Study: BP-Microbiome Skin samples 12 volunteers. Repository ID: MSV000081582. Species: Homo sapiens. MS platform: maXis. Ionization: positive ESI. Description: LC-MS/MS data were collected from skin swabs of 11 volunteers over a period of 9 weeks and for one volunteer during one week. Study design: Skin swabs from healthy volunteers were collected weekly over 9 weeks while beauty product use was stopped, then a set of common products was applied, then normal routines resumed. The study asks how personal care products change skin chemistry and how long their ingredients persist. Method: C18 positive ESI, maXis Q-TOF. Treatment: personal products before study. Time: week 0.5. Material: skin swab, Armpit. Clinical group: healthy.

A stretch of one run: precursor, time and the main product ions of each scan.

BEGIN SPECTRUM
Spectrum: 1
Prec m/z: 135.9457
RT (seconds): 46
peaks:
99.9498 (10000)
108.9628 (4412)
116.9502 (7646)
117.8441 (6914)
117.9606 (7354)
118.9433 (9707)
126.9590 (6470)
131.9781 (6030)
END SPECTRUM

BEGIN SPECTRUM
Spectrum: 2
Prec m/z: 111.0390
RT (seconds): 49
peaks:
74.9744 (8838)
74.9882 (5347)
87.0031 (8022)
96.0085 (7095)
99.0456 (3372)
106.0175 (10000)
111.0394 (1395)
END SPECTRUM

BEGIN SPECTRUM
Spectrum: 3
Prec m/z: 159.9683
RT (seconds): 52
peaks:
84.9569 (5415)
97.9899 (4863)
101.1339 (4863)
125.9865 (10000)
128.9559 (1926)
129.0439 (5503)
130.9797 (4036)
143.0706 (4678)
159.9683 (8989)
END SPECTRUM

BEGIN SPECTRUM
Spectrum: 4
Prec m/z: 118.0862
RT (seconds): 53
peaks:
89.3626 (2507)
118.0866 (10000)
END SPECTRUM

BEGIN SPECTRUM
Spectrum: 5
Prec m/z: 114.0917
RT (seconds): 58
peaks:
113.0257 (10000)
114.0920 (9824)
114.1125 (1239)
END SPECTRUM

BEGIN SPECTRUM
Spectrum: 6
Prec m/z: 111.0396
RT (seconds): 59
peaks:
88.0221 (7021)
97.0319 (8096)
99.0130 (7500)
105.0169 (10000)
END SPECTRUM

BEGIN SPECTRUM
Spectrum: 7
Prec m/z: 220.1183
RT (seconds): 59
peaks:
90.0574 (6089)
91.0581 (5547)
93.0686 (5000)
163.0377 (4456)
176.1163 (6182)
184.1036 (4910)
220.1206 (10000)
END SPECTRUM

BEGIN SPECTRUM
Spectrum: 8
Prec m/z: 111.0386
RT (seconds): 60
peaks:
87.0048 (4424)
96.0115 (6826)
98.9545 (1250)
99.0129 (10000)
100.1267 (1346)
107.0105 (5098)
111.0383 (7402)
END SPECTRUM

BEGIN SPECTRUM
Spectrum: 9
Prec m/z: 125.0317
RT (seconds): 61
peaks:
106.9961 (10000)
123.0295 (7844)
125.0309 (6665)
END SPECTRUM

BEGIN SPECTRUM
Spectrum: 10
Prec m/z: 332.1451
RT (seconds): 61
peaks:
106.0461 (2651)
134.9983 (3333)
149.0595 (10000)
150.8051 (2197)
165.0031 (3484)
174.0066 (2273)
248.9291 (3560)
293.2255 (3105)
295.2237 (4849)
300.2523 (682)
300.8037 (1364)
300.8658 (2046)
304.0985 (3408)
317.1418 (1970)
END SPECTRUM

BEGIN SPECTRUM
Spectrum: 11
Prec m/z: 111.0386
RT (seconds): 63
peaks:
87.0084 (10000)
89.9291 (2048)
96.0123 (8433)
97.0318 (9155)
98.8556 (1566)
99.0138 (6504)
101.0258 (2891)
105.0148 (7471)
106.0236 (6626)
END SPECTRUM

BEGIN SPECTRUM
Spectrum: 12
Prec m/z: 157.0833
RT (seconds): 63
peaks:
110.0715 (4197)
115.0807 (536)
157.0796 (10000)
END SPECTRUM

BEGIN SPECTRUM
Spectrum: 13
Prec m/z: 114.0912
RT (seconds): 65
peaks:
101.5280 (4353)
114.0922 (10000)
END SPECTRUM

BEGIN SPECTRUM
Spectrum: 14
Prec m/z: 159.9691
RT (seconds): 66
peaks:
95.0873 (2693)
136.9548 (3013)
142.9611 (4937)
148.9773 (2949)
159.9672 (10000)
END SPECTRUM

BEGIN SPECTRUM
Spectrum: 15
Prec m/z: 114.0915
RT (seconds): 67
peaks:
85.3126 (3035)
114.0919 (10000)
END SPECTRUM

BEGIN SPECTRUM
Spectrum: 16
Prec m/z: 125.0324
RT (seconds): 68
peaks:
99.0237 (9455)
125.0287 (10000)
END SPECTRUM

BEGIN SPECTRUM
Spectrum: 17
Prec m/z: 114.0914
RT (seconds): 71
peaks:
113.0299 (1194)
113.0976 (2239)
114.0573 (1990)
114.0910 (10000)
END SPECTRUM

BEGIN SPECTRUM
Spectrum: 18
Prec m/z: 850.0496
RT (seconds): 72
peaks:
245.9367 (3582)
289.1008 (4478)
313.1929 (4553)
314.8274 (2313)
319.9254 (3284)
339.9329 (2612)
360.9607 (3657)
394.7768 (2388)
502.1896 (4253)
543.9507 (3955)
563.9615 (1940)
612.7986 (1045)
637.0590 (3359)
675.9649 (3359)
676.9783 (2837)
683.6152 (2761)
695.9892 (3059)
705.9525 (2986)
764.9743 (4104)
807.6936 (3284)
807.9953 (10000)
808.1796 (597)
809.0091 (2015)
811.6023 (3135)
848.0211 (1865)
850.0521 (5225)
END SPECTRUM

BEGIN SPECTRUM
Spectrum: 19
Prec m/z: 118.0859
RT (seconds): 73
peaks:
95.5551 (3750)
118.0868 (10000)
END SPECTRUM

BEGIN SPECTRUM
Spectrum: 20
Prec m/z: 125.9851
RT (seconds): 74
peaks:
89.9404 (9796)
90.9443 (8567)
93.9529 (6529)
97.0064 (10000)
END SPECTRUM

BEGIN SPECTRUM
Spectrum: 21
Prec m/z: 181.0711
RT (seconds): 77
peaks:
97.9308 (1877)
100.9319 (2140)
111.9672 (2184)
113.9596 (1528)
137.0875 (2620)
139.9818 (2184)
141.9579 (7554)
141.9835 (1354)
153.0619 (2140)
158.9727 (2096)
159.9698 (6333)
160.0988 (1398)
177.9863 (1659)
181.0739 (10000)
END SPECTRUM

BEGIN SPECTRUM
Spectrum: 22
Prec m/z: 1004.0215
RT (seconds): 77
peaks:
190.9635 (724)
232.1984 (435)
475.1394 (3914)
510.8018 (3406)
697.7943 (3333)
715.9278 (2610)
736.7471 (4348)
789.9611 (2827)
902.0150 (2898)
909.7693 (1884)
943.9841 (10000)
944.1462 (1449)
944.9832 (797)
945.9979 (3984)
951.0796 (2754)
END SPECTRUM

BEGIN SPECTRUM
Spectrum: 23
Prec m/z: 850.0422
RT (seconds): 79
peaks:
215.0369 (392)
234.9816 (5425)
297.9284 (4053)
372.9213 (3464)
390.7346 (1896)
499.9246 (1765)
584.0166 (3398)
592.8800 (3726)
655.9731 (3333)
661.7852 (2744)
731.0334 (1830)
734.7521 (2157)
749.2047 (4182)
807.7387 (2681)
807.9951 (10000)
809.0237 (2418)
END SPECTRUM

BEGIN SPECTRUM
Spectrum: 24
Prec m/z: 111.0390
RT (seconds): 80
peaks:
82.0629 (10000)
88.0257 (6065)
100.1307 (1311)
END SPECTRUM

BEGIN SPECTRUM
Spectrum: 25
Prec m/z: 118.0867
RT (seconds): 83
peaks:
79.0299 (2012)
118.0849 (10000)
END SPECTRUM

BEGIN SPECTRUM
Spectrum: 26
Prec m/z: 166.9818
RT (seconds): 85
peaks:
84.9549 (3215)
87.0400 (3142)
116.9673 (3928)
130.9663 (4570)
144.9599 (2072)
147.9672 (3215)
149.0865 (5215)
149.9616 (4358)
151.1000 (10000)
166.9855 (2856)
END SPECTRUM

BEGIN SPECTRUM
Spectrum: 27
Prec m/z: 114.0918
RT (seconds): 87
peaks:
85.0760 (3333)
114.0905 (10000)
END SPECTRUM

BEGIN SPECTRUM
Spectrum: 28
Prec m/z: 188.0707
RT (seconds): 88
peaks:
91.0524 (1946)
95.0855 (3188)
118.0643 (3242)
126.0904 (2920)
143.9922 (1838)
146.0590 (2378)
150.0859 (1027)
157.1097 (2054)
165.9827 (2433)
170.0618 (2217)
171.0587 (3567)
188.0684 (10000)
END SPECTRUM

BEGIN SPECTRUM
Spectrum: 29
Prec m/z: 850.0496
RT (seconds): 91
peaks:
129.0529 (2422)
299.9288 (2112)
304.9243 (1863)
318.9714 (3726)
535.4761 (2671)
536.9124 (2174)
563.9756 (2920)
564.9486 (2112)
583.9734 (1490)
590.6121 (373)
605.0479 (2050)
688.9090 (2112)
695.9525 (1925)
766.9494 (3850)
790.0005 (2546)
808.0002 (10000)
808.9653 (1056)
809.0410 (2856)
838.7724 (3105)
850.0402 (5464)
END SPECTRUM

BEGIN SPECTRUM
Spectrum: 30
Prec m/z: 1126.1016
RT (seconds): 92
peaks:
159.0918 (2177)
173.0797 (3523)
188.0723 (2695)
189.0728 (3367)
205.0965 (10000)
206.1092 (3420)
311.7170 (1658)
323.1354 (2590)
355.8949 (1554)
481.0555 (1865)
661.9540 (1503)
702.9345 (1554)
705.0972 (933)
763.4631 (311)
790.9787 (1036)
836.9656 (2228)
922.0199 (4094)
923.0081 (2900)
923.0472 (1503)
924.4048 (2695)
945.1181 (829)
985.3352 (1814)
992.0423 (1503)
993.9843 (984)
995.1316 (1503)
1026.9700 (1503)
1075.1298 (933)
1092.6436 (311)
END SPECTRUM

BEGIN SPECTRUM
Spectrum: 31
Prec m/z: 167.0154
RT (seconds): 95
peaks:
120.0512 (8623)
135.0423 (10000)
148.9725 (5752)
149.0890 (4500)
151.0934 (5249)
160.8090 (6001)
165.0517 (5752)
END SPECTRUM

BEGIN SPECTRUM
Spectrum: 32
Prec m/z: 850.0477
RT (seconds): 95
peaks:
175.0336 (3491)
269.9265 (3413)
376.9477 (2856)
461.9979 (3730)
463.9613 (2460)
471.9729 (3650)
514.0645 (1984)
523.9828 (3491)
539.9199 (1984)
574.0116 (3809)
583.9637 (2620)
585.9591 (2063)
591.0034 (3174)
635.9556 (2142)
676.9886 (3491)
684.8319 (2856)
696.0206 (3015)
721.9085 (4207)
744.8580 (3572)
770.7418 (2301)
788.2079 (4207)
795.8558 (2063)
807.9935 (10000)
808.1116 (2142)
809.0104 (3174)
810.0136 (3730)
813.5970 (3809)
815.5998 (476)
823.3450 (1031)
847.2571 (3967)
850.0469 (4602)
END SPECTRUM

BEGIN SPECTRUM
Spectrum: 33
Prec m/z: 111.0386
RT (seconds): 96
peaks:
87.0039 (6064)
90.5296 (4675)
97.0318 (5244)
98.5179 (6558)
99.5328 (10000)
108.5335 (6064)
END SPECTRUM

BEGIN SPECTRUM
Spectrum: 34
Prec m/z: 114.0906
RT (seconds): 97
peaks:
90.9216 (1470)
114.0923 (10000)
END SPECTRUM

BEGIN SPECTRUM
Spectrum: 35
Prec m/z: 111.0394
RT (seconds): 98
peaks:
79.0176 (7061)
96.0085 (10000)
97.0299 (6118)
100.0325 (7998)
108.0164 (6587)
109.0270 (2588)
END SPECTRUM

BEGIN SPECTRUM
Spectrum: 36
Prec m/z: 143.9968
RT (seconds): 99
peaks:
88.0221 (4807)
97.0985 (4187)
100.0313 (5039)
107.0846 (4263)
114.9700 (2869)
125.0941 (10000)
END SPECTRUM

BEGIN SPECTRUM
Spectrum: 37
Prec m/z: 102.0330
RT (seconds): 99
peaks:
79.0193 (5498)
79.1077 (786)
88.0233 (10000)
97.0275 (6929)
END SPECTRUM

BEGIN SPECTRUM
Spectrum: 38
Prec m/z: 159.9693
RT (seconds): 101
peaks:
97.0671 (3064)
97.9693 (3604)
113.9623 (4414)
114.0891 (5225)
115.8476 (4595)
118.0685 (6396)
125.0576 (6128)
130.0439 (4866)
140.1606 (5225)
141.0847 (3965)
141.1036 (5854)
141.9562 (5854)
159.9678 (10000)
END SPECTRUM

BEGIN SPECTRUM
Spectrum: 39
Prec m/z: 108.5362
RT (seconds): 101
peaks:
97.5142 (10000)
98.5135 (8760)
98.5771 (1095)
END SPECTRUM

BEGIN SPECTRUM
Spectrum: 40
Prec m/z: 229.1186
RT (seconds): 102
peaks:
84.0413 (4492)
116.0746 (4066)
118.0858 (8726)
183.1170 (10000)
184.1197 (4406)
184.8703 (3475)
184.9352 (2627)
185.0028 (1017)
186.9955 (7116)
193.0046 (5340)
193.0875 (2543)
194.1248 (3304)
204.9662 (3812)
212.1114 (3389)
END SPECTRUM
